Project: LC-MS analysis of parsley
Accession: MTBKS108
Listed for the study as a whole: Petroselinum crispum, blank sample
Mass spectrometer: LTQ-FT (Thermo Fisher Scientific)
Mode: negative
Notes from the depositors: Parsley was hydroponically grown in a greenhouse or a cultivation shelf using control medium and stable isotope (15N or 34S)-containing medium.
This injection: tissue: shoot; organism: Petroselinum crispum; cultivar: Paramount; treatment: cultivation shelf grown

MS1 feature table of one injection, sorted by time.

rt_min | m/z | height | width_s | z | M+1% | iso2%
30.64 | 899.3035 | 6.8e4 | 12 | 1 | 36 | 14
30.64 | 533.1511 | 4.3e4 | 13 | 1 | 24 | -
30.64 | 413.1545 | 4.0e4 | 34 | - | - | -
30.64 | 481.1357 | 3.0e4 | 22 | 1 | 15 | -
30.67 | 457.1927 | 1.0e5 | 13 | 1 | 21 | -
30.67 | 725.2508 | 3.7e4 | 13 | 1 | 34 | -
30.67 | 843.3129 | 3.6e4 | 13 | 1 | 46 | -
30.70 | 527.1409 | 6.5e4 | 20 | 1 | 23 | -
30.73 | 523.2037 | 2.7e4 | 18 | - | - | -
30.79 | 413.1664 | 8.6e4 | 12 | 1 | 19 | -
30.85 | 779.3187 | 1.0e5 | 14 | 1 | 27 | 7
30.85 | 707.2981 | 9.7e4 | 16 | 1 | 33 | 9
30.88 | 815.3552 | 2.5e4 | 20 | 1 | 36 | -
30.91 | 873.2873 | 7.0e4 | 11 | 1 | 32 | 9
30.91 | 545.1725 | 6.0e4 | 17 | 1 | 22 | -
30.91 | 861.2642 | 3.9e4 | 15 | 1 | 40 | 12
30.91 | 329.0878 | 2.3e4 | 19 | 1 | 20 | -
30.94 | 741.2460 | 1.1e5 | 11 | 1 | 34 | 7
30.94 | 375.0933 | 4.4e4 | 15 | 1 | 18 | -
30.94 | 648.2144 | 3.6e4 | 13 | 1 | 31 | -
30.94 | 474.1464 | 2.5e4 | 15 | - | - | -
30.97 | 253.0929 | 4.3e4 | 11 | - | - | -
31.04 | 427.1820 | 3.5e4 | 14 | - | - | -
31.04 | 803.2829 | 2.3e4 | 12 | 1 | 34 | -
31.10 | 481.1351 | 3.1e4 | 19 | 1 | 20 | -
31.13 | 301.0564 | 7.4e4 | 17 | 1 | 13 | -
31.13 | 449.2028 | 6.0e4 | 15 | 1 | 23 | -
31.13 | 469.1562 | 4.1e4 | 12 | 1 | 20 | -
31.20 | 439.1455 | 2.5e4 | 12 | 1 | 22 | -
31.23 | 447.1142 | 1.2e5 | 14 | 1 | 18 | 2
31.23 | 461.1299 | 5.9e4 | 16 | 1 | 21 | -
31.33 | 615.2138 | 5.1e4 | 13 | 1 | 29 | -
31.41 | 621.1668 | 4.3e4 | 14 | 1 | 26 | -
31.41 | 699.2348 | 2.5e4 | 16 | 1 | 27 | -
31.45 | 437.1298 | 1.2e5 | 14 | 1 | 14 | 1
31.45 | 409.1713 | 4.5e4 | 20 | 1 | 18 | -
31.45 | 391.1244 | 2.4e4 | 16 | 1 | 17 | -
31.45 | 505.1563 | 2.3e4 | 13 | 1 | 25 | -
31.56 | 253.0929 | 3.8e4 | 39 | - | - | -
31.59 | 563.1253 | 2.7e4 | 15 | 1 | 19 | -
